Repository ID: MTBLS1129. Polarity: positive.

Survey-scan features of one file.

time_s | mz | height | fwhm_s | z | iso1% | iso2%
31 | 186.924 | 1.9e5 | 2 | - | - | -
31 | 298.044 | 9.6e4 | 2 | - | - | -
31 | 316.055 | 4.0e4 | 1 | - | - | -
31 | 241.980 | 2.8e4 | 1 | - | - | -
31 | 88.953 | 2.5e4 | 1 | - | - | -
32 | 136.062 | 2.8e4 | 2 | - | - | -
33 | 113.034 | 3.1e4 | 1 | - | - | -
33 | 124.038 | 6.7e4 | 2 | 1 | 6 | -
33 | 174.992 | 1.5e5 | 3 | 1 | 4 | -
33 | 219.017 | 1.5e5 | 2 | 1 | 6 | -
33 | 237.027 | 4.3e4 | 2 | - | - | -
33 | 188.021 | 3.4e4 | 3 | - | - | -
33 | 201.006 | 3.3e4 | 2 | 1 | 7 | -
33 | 110.008 | 3.3e4 | 88 | - | - | -
33 | 152.000 | 3.1e4 | 3 | 1 | 6 | -
33 | 170.012 | 3.0e4 | 3 | 1 | 4 | -
33 | 159.015 | 2.9e4 | 2 | - | - | -
33 | 110.974 | 2.5e4 | 3 | - | - | -
34 | 169.034 | 4.6e4 | 2 | - | - | -
34 | 113.964 | 3.3e4 | 156 | 1 | 6 | -
34 | 204.123 | 1.3e6 | 2 | 1 | 7 | 1
34 | 346.997 | 3.0e4 | 3 | 1 | 10 | -
34 | 123.056 | 3.8e5 | 2 | 1 | 4 | -
35 | 133.031 | 5.7e4 | 2 | - | - | -
35 | 150.057 | 2.7e4 | 2 | - | - | -
36 | 137.047 | 1.7e6 | 3 | 1 | 4 | -
36 | 159.027 | 1.3e5 | 3 | - | - | -
36 | 220.999 | 5.6e4 | 3 | - | - | -
40 | 282.119 | 3.6e4 | 3 | 1 | 12 | -
41 | 153.041 | 2.5e5 | 3 | 1 | 4 | -
41 | 236.992 | 2.6e4 | 4 | 1 | 9 | -
42 | 236.995 | 2.5e4 | 4 | - | - | -
43 | 141.958 | 3.1e4 | 89 | - | - | -
46 | 202.180 | 8.8e4 | 5 | 1 | 11 | -
51 | 267.059 | 2.7e4 | 4 | - | - | -
51 | 267.056 | 2.8e4 | 5 | - | - | -
52 | 136.076 | 1.1e5 | 4 | 1 | 8 | -
52 | 119.048 | 4.1e4 | 4 | 1 | 7 | -
52 | 165.054 | 9.2e4 | 4 | 1 | 8 | -
52 | 182.081 | 8.4e4 | 4 | 1 | 9 | -
52 | 147.042 | 3.4e4 | 4 | 1 | 9 | -
52 | 123.042 | 5.3e4 | 4 | 1 | 8 | -
60 | 216.053 | 3.4e4 | 3 | - | - | -
61 | 132.100 | 3.7e4 | 2 | 1 | 8 | -
61 | 84.960 | 9.3e5 | 1 | 1 | 1 | -
61 | 232.929 | 1.1e5 | 1 | - | - | -
61 | 298.044 | 9.6e4 | 2 | 1 | 11 | -
61 | 241.981 | 3.6e4 | 3 | - | - | -
61 | 88.952 | 2.6e4 | 1 | - | - | -
63 | 307.084 | 6.9e4 | 4 | 2 | 23 | -
63 | 326.057 | 2.4e4 | 4 | 2 | 24 | -
75 | 268.103 | 1.2e5 | 5 | 1 | 11 | -
75 | 136.062 | 3.8e4 | 5 | 1 | 6 | -
78 | 218.139 | 1.5e5 | 5 | 1 | 9 | -
83 | 236.070 | 3.1e4 | 59 | - | - | -
89 | 137.047 | 2.3e5 | 6 | 1 | 5 | -
89 | 291.070 | 2.2e5 | 6 | 1 | 9 | 1
89 | 307.045 | 7.5e4 | 7 | 1 | 10 | 7
91 | 214.919 | 9.3e5 | 1 | 1 | 4 | -
91 | 84.960 | 8.9e5 | 1 | 1 | 1 | -
91 | 344.879 | 1.7e5 | 3 | - | - | -
91 | 238.886 | 9.9e4 | 2 | - | - | -
91 | 298.044 | 9.8e4 | 1 | - | - | -
91 | 316.054 | 3.8e4 | 1 | - | - | -
91 | 362.889 | 3.0e4 | 3 | - | - | -
92 | 214.090 | 7.0e4 | 209 | - | - | -
94 | 236.070 | 3.2e4 | 19 | - | - | -
100 | 173.078 | 5.8e4 | 5 | 1 | 6 | -
105 | 143.997 | 1.2e5 | 58 | - | - | -
114 | 614.775 | 3.4e4 | 3 | 1 | 9 | -
114 | 631.802 | 2.7e4 | 3 | 1 | 10 | -
114 | 636.758 | 3.4e4 | 3 | 1 | 8 | -
114 | 120.082 | 1.9e6 | 2 | 1 | 6 | -
114 | 166.086 | 2.9e5 | 2 | 1 | 8 | -
114 | 103.055 | 2.1e5 | 2 | 1 | 6 | -
114 | 250.038 | 3.0e4 | 2 | 1 | 11 | -
114 | 95.049 | 2.9e4 | 2 | 1 | 6 | -
116 | 320.096 | 1.1e5 | 2 | 1 | 10 | -
118 | 928.843 | 3.5e4 | 3 | 1 | 15 | -
120 | 821.885 | 1.6e6 | 2 | 1 | 15 | 2
120 | 843.863 | 6.0e5 | 3 | 1 | 15 | 2
120 | 430.421 | 4.8e5 | 2 | - | - | -
120 | 439.429 | 3.6e5 | 2 | 1 | 3 | -
120 | 840.858 | 1.6e5 | 2 | 1 | 8 | 2
120 | 859.839 | 1.5e5 | 4 | 1 | 13 | -
120 | 905.834 | 1.0e5 | 2 | 1 | 18 | 4
120 | 430.922 | 7.5e4 | 2 | - | - | -
120 | 439.926 | 6.4e4 | 2 | 1 | 3 | 2
120 | 822.178 | 6.3e4 | 2 | - | - | -
120 | 841.363 | 5.7e4 | 2 | 1 | 5 | -
120 | 450.934 | 5.4e4 | 3 | - | - | -
120 | 459.938 | 5.1e4 | 2 | 1 | 5 | -
120 | 472.397 | 3.5e4 | 3 | - | - | -
120 | 431.432 | 3.0e4 | 3 | 2 | 32 | -
120 | 430.633 | 2.5e4 | 2 | - | - | -
121 | 214.919 | 9.8e5 | 1 | 1 | 4 | -
121 | 84.960 | 9.0e5 | 1 | - | - | -
121 | 298.043 | 7.7e4 | 1 | - | - | -
121 | 241.981 | 3.9e4 | 2 | - | - | -
121 | 316.054 | 3.2e4 | 1 | - | - | -
121 | 88.953 | 2.6e4 | 2 | - | - | -
127 | 217.107 | 5.8e5 | 2 | 1 | 7 | -
127 | 230.141 | 1.1e5 | 2 | 1 | 11 | -
128 | 152.071 | 3.2e4 | 2 | 1 | 8 | -
132 | 207.110 | 3.4e4 | 2 | 1 | 9 | -
133 | 315.151 | 6.9e5 | 2 | 1 | 12 | 3
133 | 232.157 | 1.6e5 | 2 | - | - | -
133 | 337.131 | 2.5e4 | 2 | 1 | 13 | -
134 | 365.213 | 8.7e4 | 2 | 2 | 38 | -
135 | 302.195 | 2.8e4 | 2 | 1 | 15 | -
136 | 391.231 | 5.9e4 | 2 | 3 | 62 | -
138 | 298.097 | 3.5e4 | 2 | 1 | 14 | 5
140 | 485.356 | 6.2e4 | 2 | 1 | 23 | 4
140 | 243.184 | 4.5e4 | 2 | 2 | 25 | -
140 | 229.155 | 3.6e4 | 3 | - | - | -
140 | 188.071 | 6.4e5 | 2 | 1 | 9 | 1
140 | 146.060 | 8.5e4 | 2 | 1 | 7 | -
140 | 118.066 | 4.8e4 | 2 | 1 | 7 | -
140 | 178.134 | 3.4e4 | 2 | 1 | 11 | -
140 | 205.097 | 3.2e4 | 2 | 1 | 12 | -
141 | 414.907 | 3.0e4 | 2 | 3 | 65 | -
144 | 437.261 | 2.9e4 | 2 | 2 | 40 | -
146 | 305.158 | 8.2e4 | 2 | 1 | 10 | 2
146 | 283.175 | 2.5e4 | 2 | - | - | -
150 | 522.289 | 4.0e4 | 2 | 2 | 53 | -
151 | 214.919 | 1.1e6 | 1 | 1 | 4 | -
151 | 84.960 | 9.0e5 | 1 | - | - | -
151 | 186.924 | 2.0e5 | 1 | - | - | -
151 | 344.879 | 1.8e5 | 1 | - | - | -
151 | 298.044 | 6.5e4 | 1 | 1 | 14 | -
151 | 241.980 | 3.6e4 | 2 | - | - | -
151 | 362.890 | 3.1e4 | 2 | - | - | -
151 | 316.055 | 2.6e4 | 1 | - | - | -
151 | 88.953 | 2.5e4 | 2 | - | - | -
152 | 125.987 | 2.0e5 | 111 | 1 | 3 | -
154 | 349.184 | 6.6e4 | 2 | 1 | 12 | -
154 | 327.200 | 2.8e4 | 2 | 1 | 14 | -
156 | 246.170 | 8.1e4 | 2 | 1 | 12 | -
157 | 316.212 | 3.5e5 | 2 | 1 | 13 | 1
160 | 393.208 | 6.2e4 | 2 | 1 | 13 | -
160 | 388.253 | 4.0e4 | 2 | 1 | 16 | -
162 | 246.170 | 3.4e4 | 2 | - | - | -
162 | 758.776 | 2.7e4 | 2 | 1 | 14 | -
163 | 758.979 | 2.7e4 | 3 | - | - | -
165 | 432.278 | 1.1e5 | 2 | 1 | 15 | 2
165 | 437.235 | 1.0e5 | 2 | 1 | 14 | 2
166 | 599.389 | 4.9e4 | 2 | 1 | 29 | 5
166 | 263.138 | 2.9e4 | 3 | 1 | 15 | -
167 | 397.227 | 4.5e4 | 2 | 2 | 38 | -
167 | 332.141 | 2.4e5 | 2 | 1 | 14 | 1
170 | 476.305 | 1.9e5 | 2 | 1 | 16 | 3
170 | 481.261 | 1.4e5 | 2 | 1 | 15 | 3
172 | 565.604 | 3.4e4 | 2 | 3 | 87 | -
175 | 520.332 | 2.2e5 | 2 | 1 | 19 | 3
175 | 525.286 | 1.5e5 | 2 | 1 | 18 | -
177 | 97.992 | 5.1e4 | 116 | - | - | -
178 | 564.358 | 2.0e5 | 2 | 1 | 19 | 3
178 | 569.313 | 1.2e5 | 2 | 1 | 18 | 3
179 | 459.482 | 3.2e4 | 2 | - | - | -
179 | 459.228 | 3.0e4 | 2 | 2 | 57 | -
181 | 214.919 | 1.1e6 | 1 | 1 | 4 | -
181 | 84.960 | 9.1e5 | 1 | - | - | -
181 | 186.924 | 2.0e5 | 1 | - | - | -
181 | 344.878 | 1.9e5 | 1 | - | - | -
181 | 298.044 | 5.5e4 | 2 | - | - | -
181 | 279.094 | 4.8e4 | 1 | 1 | 17 | -
181 | 362.889 | 3.5e4 | 2 | - | - | -
181 | 241.980 | 3.3e4 | 2 | - | - | -
181 | 88.953 | 2.6e4 | 2 | - | - | -
182 | 608.386 | 1.1e5 | 2 | 1 | 23 | 3
182 | 613.340 | 5.5e4 | 2 | 1 | 21 | -
184 | 520.270 | 4.7e4 | 2 | 3 | 80 | -
184 | 689.313 | 4.7e4 | 2 | - | - | -
184 | 689.112 | 4.5e4 | 2 | 1 | 17 | -
184 | 689.512 | 3.9e4 | 2 | - | - | -
184 | 861.387 | 3.4e4 | 2 | 1 | 13 | -
184 | 861.135 | 3.0e4 | 2 | 2 | 92 | -
184 | 689.713 | 2.7e4 | 2 | - | - | -
185 | 652.411 | 4.8e4 | 2 | 1 | 25 | -
185 | 657.365 | 2.4e4 | 2 | 1 | 28 | 5
186 | 675.106 | 3.4e4 | 2 | 1 | 6 | -
186 | 674.905 | 3.1e4 | 2 | 1 | 15 | -
186 | 675.306 | 2.6e4 | 2 | - | - | -
186 | 843.376 | 2.6e4 | 2 | 2 | 91 | -
186 | 843.626 | 2.9e4 | 2 | 2 | 55 | -
187 | 470.761 | 6.5e4 | 2 | 2 | 49 | -
190 | 332.141 | 5.3e4 | 2 | 1 | 16 | -
190 | 239.088 | 3.7e4 | 3 | 1 | 10 | -
190 | 182.191 | 6.8e4 | 2 | 1 | 11 | -
191 | 241.105 | 2.4e4 | 3 | 1 | 10 | -
193 | 430.242 | 5.1e4 | 2 | 1 | 20 | -
196 | 259.203 | 2.5e4 | 2 | - | - | -
200 | 769.244 | 8.7e4 | 4 | - | - | -
200 | 845.963 | 5.9e4 | 4 | - | - | -
200 | 769.427 | 5.3e4 | 4 | - | - | -
200 | 185.114 | 2.6e4 | 2 | - | - | -
200 | 705.223 | 8.5e4 | 2 | - | - | -
200 | 846.069 | 6.4e4 | 4 | - | - | -
200 | 846.269 | 3.5e4 | 3 | - | - | -
200 | 651.132 | 3.1e4 | 2 | - | - | -
200 | 650.975 | 3.0e4 | 2 | - | - | -
200 | 939.848 | 3.0e4 | 4 | - | - | -
200 | 939.735 | 2.4e4 | 4 | 3 | 116 | -
200 | 846.165 | 4.5e4 | 3 | - | - | -
201 | 705.147 | 7.2e4 | 4 | - | - | -
201 | 705.310 | 6.0e4 | 4 | - | - | -
201 | 705.473 | 3.5e4 | 4 | - | - | -
204 | 425.189 | 4.4e5 | 2 | 1 | 15 | 29
204 | 447.168 | 6.0e4 | 2 | 1 | 16 | 32
211 | 214.919 | 1.0e6 | 1 | 1 | 4 | -
211 | 84.960 | 8.7e5 | 1 | - | - | -
211 | 344.878 | 1.9e5 | 2 | - | - | -
211 | 298.044 | 4.9e4 | 1 | - | - | -
213 | 218.212 | 8.9e4 | 2 | 1 | 10 | -
217 | 233.080 | 1.1e5 | 2 | 1 | 10 | -
224 | 591.321 | 6.5e5 | 2 | 1 | 31 | 10
224 | 591.565 | 2.9e4 | 2 | - | - | -
224 | 315.136 | 2.6e4 | 4 | 2 | 36 | -
227 | 761.913 | 5.6e4 | 2 | - | - | -
227 | 914.095 | 5.6e4 | 2 | 1 | 7 | -
227 | 914.297 | 4.8e4 | 2 | - | - | -
227 | 761.744 | 4.2e4 | 3 | 3 | 117 | -
227 | 913.892 | 3.8e4 | 2 | 1 | 22 | -
227 | 762.250 | 3.3e4 | 2 | - | - | -
227 | 914.496 | 3.1e4 | 2 | - | - | -
228 | 385.147 | 2.6e4 | 2 | 1 | 16 | -
232 | 494.294 | 7.6e4 | 2 | 1 | 24 | 7
232 | 516.274 | 3.2e4 | 2 | 1 | 26 | -
236 | 774.844 | 2.5e4 | 3 | - | - | -
238 | 890.772 | 2.7e4 | 5 | - | - | -
239 | 797.109 | 3.2e4 | 5 | - | - | -
239 | 688.553 | 3.1e4 | 3 | - | - | -
241 | 84.960 | 8.5e5 | 1 | - | - | -
241 | 214.919 | 8.3e5 | 1 | - | - | -
241 | 232.930 | 9.2e4 | 2 | - | - | -
243 | 657.234 | 3.7e4 | 12 | 1 | 23 | -
253 | 471.183 | 4.4e4 | 2 | 1 | 19 | -
256 | 246.244 | 1.3e5 | 2 | - | - | -
257 | 435.167 | 1.2e5 | 2 | 1 | 15 | 47
257 | 187.125 | 4.8e4 | 2 | 1 | 10 | -
259 | 261.110 | 3.1e4 | 3 | 1 | 12 | -
264 | 261.110 | 9.6e4 | 3 | 1 | 12 | -
271 | 214.919 | 9.3e5 | 1 | - | - | -
271 | 84.960 | 8.5e5 | 1 | - | - | -
271 | 344.879 | 1.7e5 | 1 | - | - | -
271 | 232.930 | 1.0e5 | 1 | - | - | -
271 | 298.044 | 3.5e4 | 1 | - | - | -
280 | 158.154 | 1.1e5 | 2 | 1 | 9 | -
283 | 225.195 | 3.2e4 | 2 | - | - | -
294 | 274.273 | 4.7e5 | 2 | 1 | 14 | 1
294 | 299.183 | 3.0e4 | 3 | 1 | 14 | -
296 | 230.246 | 4.7e4 | 2 | 1 | 14 | -
298 | 290.270 | 9.6e4 | 2 | 1 | 14 | -
298 | 616.177 | 5.7e5 | 3 | 1 | 32 | 5
299 | 142.976 | 3.5e4 | 133 | - | - | -
301 | 214.919 | 8.6e5 | 1 | 1 | 4 | -
301 | 84.960 | 7.9e5 | 1 | - | - | -
301 | 344.878 | 1.6e5 | 2 | - | - | -
301 | 232.929 | 9.7e4 | 1 | - | - | -
301 | 279.095 | 4.6e4 | 1 | 1 | 19 | -
302 | 125.987 | 1.8e5 | 90 | - | - | -
304 | 200.237 | 4.2e4 | 3 | 1 | 15 | -
305 | 130.966 | 2.7e4 | 88 | - | - | -
305 | 288.287 | 4.7e4 | 3 | 1 | 18 | -
307 | 242.285 | 2.1e5 | 2 | 1 | 14 | -
313 | 230.246 | 3.2e4 | 3 | 1 | 14 | -
320 | 387.323 | 5.3e4 | 2 | 1 | 19 | 3
323 | 97.992 | 4.2e4 | 107 | - | - | -
325 | 437.193 | 2.9e4 | 3 | 1 | 22 | -
327 | 459.246 | 8.0e5 | 3 | 1 | 20 | 2
327 | 475.221 | 1.9e5 | 3 | 1 | 17 | 7
327 | 459.465 | 3.9e4 | 3 | 1 | 5 | -
327 | 238.112 | 3.6e4 | 3 | 2 | 25 | -
329 | 413.337 | 6.9e4 | 2 | 1 | 21 | 3
330 | 302.305 | 4.1e4 | 2 | 1 | 16 | -
331 | 214.919 | 9.2e5 | 1 | 1 | 4 | -
331 | 84.960 | 7.7e5 | 1 | - | - | -
331 | 344.879 | 1.7e5 | 2 | - | - | -
331 | 232.929 | 9.5e4 | 1 | - | - | -
331 | 279.096 | 4.5e4 | 1 | - | - | -
331 | 362.889 | 2.8e4 | 2 | - | - | -
332 | 318.301 | 5.0e4 | 3 | 1 | 17 | -
333 | 158.027 | 2.7e4 | 175 | - | - | -
337 | 359.239 | 8.9e4 | 3 | 1 | 15 | 3
337 | 354.284 | 1.1e5 | 3 | 1 | 14 | 2
337 | 337.105 | 1.5e5 | 3 | 1 | 15 | 2
341 | 228.270 | 4.2e4 | 3 | - | - | -
343 | 282.281 | 1.6e5 | 3 | 1 | 15 | -
344 | 289.143 | 4.5e4 | 2 | 1 | 14 | -
348 | 494.324 | 6.6e4 | 4 | 1 | 21 | 4
349 | 372.309 | 3.1e4 | 3 | 1 | 20 | -
350 | 255.193 | 2.5e4 | 3 | - | - | -
351 | 299.220 | 1.1e5 | 2 | 1 | 13 | 2
352 | 343.245 | 3.6e4 | 3 | 1 | 19 | -
352 | 302.305 | 5.3e4 | 3 | 1 | 17 | -
354 | 520.341 | 1.2e5 | 3 | 1 | 22 | 3
354 | 279.647 | 2.7e4 | 3 | 2 | 28 | -
358 | 482.323 | 4.9e4 | 3 | 1 | 22 | -
358 | 526.291 | 3.9e4 | 2 | 1 | 25 | 7
359 | 568.341 | 2.3e5 | 3 | 1 | 26 | 4
359 | 303.648 | 4.7e4 | 3 | 2 | 32 | -
360 | 478.294 | 3.6e5 | 3 | 1 | 19 | 3
360 | 590.321 | 2.5e4 | 3 | 1 | 28 | -
360 | 502.293 | 7.1e4 | 3 | 1 | 21 | -
360 | 473.198 | 3.6e4 | 3 | 1 | 21 | -
360 | 500.272 | 2.6e4 | 3 | 1 | 21 | -
361 | 214.919 | 9.8e5 | 1 | 1 | 4 | -
361 | 84.960 | 7.7e5 | 1 | - | - | -
361 | 344.878 | 1.8e5 | 2 | - | - | -
361 | 279.094 | 5.2e4 | 2 | - | - | -
361 | 298.044 | 3.1e4 | 2 | - | - | -
361 | 520.341 | 2.1e6 | 3 | 1 | 18 | 2
361 | 279.647 | 2.7e5 | 3 | 2 | 24 | -
361 | 542.323 | 2.5e5 | 2 | 1 | 21 | -
361 | 544.341 | 1.7e5 | 3 | 1 | 23 | -
361 | 104.106 | 1.3e5 | 4 | 1 | 5 | -
361 | 520.572 | 7.8e4 | 3 | 1 | 15 | -
361 | 604.291 | 5.1e4 | 3 | 1 | 25 | 8
361 | 291.646 | 3.1e4 | 3 | 2 | 29 | -
361 | 321.624 | 2.7e4 | 3 | 2 | 34 | -
361 | 520.752 | 2.6e4 | 2 | - | - | -
365 | 330.335 | 1.0e5 | 3 | 1 | 18 | 2
367 | 424.342 | 1.6e5 | 3 | 1 | 21 | 3
368 | 508.340 | 2.4e4 | 3 | 1 | 23 | -
369 | 454.293 | 2.9e4 | 3 | 1 | 20 | -
370 | 369.351 | 2.5e4 | 76 | - | - | -
370 | 462.298 | 3.3e4 | 3 | 1 | 21 | -
370 | 496.340 | 6.2e5 | 3 | 1 | 20 | 3
370 | 267.648 | 9.7e4 | 3 | 2 | 23 | -
370 | 518.322 | 8.5e4 | 3 | 1 | 19 | -
370 | 104.106 | 6.4e4 | 3 | 1 | 5 | -
370 | 496.567 | 2.7e4 | 2 | - | - | -
370 | 580.292 | 2.6e4 | 3 | 1 | 27 | -
376 | 546.356 | 5.3e4 | 3 | 1 | 26 | 5
376 | 269.210 | 1.1e5 | 3 | 1 | 12 | -
376 | 752.515 | 8.2e4 | 3 | 1 | 32 | 8
376 | 313.236 | 4.2e5 | 2 | 1 | 12 | 1
377 | 291.252 | 3.3e4 | 3 | 1 | 15 | -
377 | 454.295 | 6.9e5 | 3 | 1 | 16 | 2
377 | 708.487 | 1.9e5 | 3 | 1 | 32 | 6
377 | 357.261 | 8.1e4 | 3 | 1 | 16 | -
377 | 476.274 | 6.5e4 | 3 | 1 | 19 | -
377 | 246.623 | 6.1e4 | 3 | 2 | 23 | -
377 | 436.282 | 5.6e4 | 3 | 1 | 19 | 3
377 | 335.278 | 4.7e4 | 3 | - | - | -
377 | 492.240 | 4.0e4 | 3 | 1 | 19 | -
377 | 713.441 | 3.4e4 | 3 | 1 | 33 | -
377 | 454.509 | 3.4e4 | 2 | - | - | -
377 | 449.198 | 3.2e4 | 3 | 1 | 16 | -
378 | 664.462 | 3.0e5 | 3 | 1 | 29 | 6
378 | 494.290 | 4.9e4 | 2 | 2 | 44 | -
378 | 669.418 | 5.5e4 | 3 | 1 | 29 | 6
379 | 496.344 | 4.1e6 | 4 | 1 | 48 | 6
379 | 518.322 | 1.9e6 | 3 | 1 | 21 | 2
379 | 267.648 | 1.0e6 | 3 | 2 | 21 | -
379 | 496.567 | 4.4e5 | 3 | 1 | 21 | -
379 | 515.316 | 3.4e5 | 2 | 2 | 49 | -
379 | 496.745 | 1.6e5 | 3 | 1 | 34 | -
379 | 534.295 | 1.2e5 | 3 | 1 | 19 | 6
379 | 496.854 | 1.1e5 | 3 | - | - | -
379 | 518.555 | 8.6e4 | 3 | 1 | 6 | -
379 | 459.248 | 8.1e4 | 3 | 1 | 17 | 4
379 | 478.330 | 7.9e4 | 3 | 1 | 22 | -
379 | 497.858 | 7.2e4 | 3 | - | - | -
379 | 497.964 | 5.0e4 | 2 | - | - | -
379 | 991.670 | 4.3e4 | 2 | 1 | 46 | 13
379 | 597.282 | 4.1e4 | 3 | 1 | 27 | 4
379 | 762.978 | 3.7e4 | 2 | 2 | 81 | -
379 | 580.292 | 1.9e5 | 3 | - | - | -
379 | 625.394 | 7.9e4 | 3 | 1 | 26 | 5
379 | 507.321 | 3.8e4 | 2 | 2 | 59 | -
379 | 526.300 | 3.2e4 | 3 | 2 | 56 | -
379 | 356.529 | 2.4e4 | 3 | 3 | 51 | -
379 | 620.435 | 4.3e5 | 3 | 1 | 26 | 4
379 | 480.310 | 7.1e4 | 3 | 1 | 20 | 3
379 | 309.625 | 5.6e4 | 3 | 2 | 29 | -
379 | 339.289 | 3.9e4 | 3 | 1 | 20 | -
379 | 603.296 | 2.9e4 | 4 | 1 | 20 | -
380 | 576.409 | 5.4e5 | 3 | 1 | 23 | 4
380 | 104.106 | 1.3e5 | 6 | 1 | 4 | -
380 | 581.367 | 9.5e4 | 3 | 1 | 26 | 4
381 | 544.337 | 3.4e4 | 2 | 1 | 23 | -
381 | 522.355 | 2.1e5 | 3 | 1 | 19 | 3
381 | 532.387 | 4.8e5 | 3 | 1 | 23 | 3
381 | 537.341 | 1.4e5 | 3 | 1 | 24 | 3
382 | 399.251 | 3.5e4 | 3 | - | - | -
382 | 488.357 | 3.0e5 | 3 | 1 | 21 | 3
382 | 493.313 | 2.2e5 | 3 | 1 | 22 | 3
382 | 421.233 | 9.9e4 | 3 | 1 | 14 | 2
382 | 332.332 | 3.7e4 | 3 | 1 | 21 | 3
382 | 471.331 | 3.3e4 | 3 | - | - | -
382 | 400.341 | 4.0e5 | 3 | 1 | 19 | -
382 | 427.306 | 4.3e4 | 3 | - | - | -
383 | 449.289 | 2.3e5 | 3 | 1 | 21 | 3
383 | 444.332 | 1.4e5 | 3 | 1 | 19 | 3
383 | 405.261 | 2.6e5 | 3 | 1 | 17 | 2
383 | 361.235 | 1.6e5 | 3 | 1 | 16 | 2
383 | 383.278 | 2.9e4 | 3 | - | - | -
386 | 284.333 | 3.7e4 | 3 | 1 | 21 | -
386 | 518.257 | 8.0e4 | 3 | 1 | 17 | -
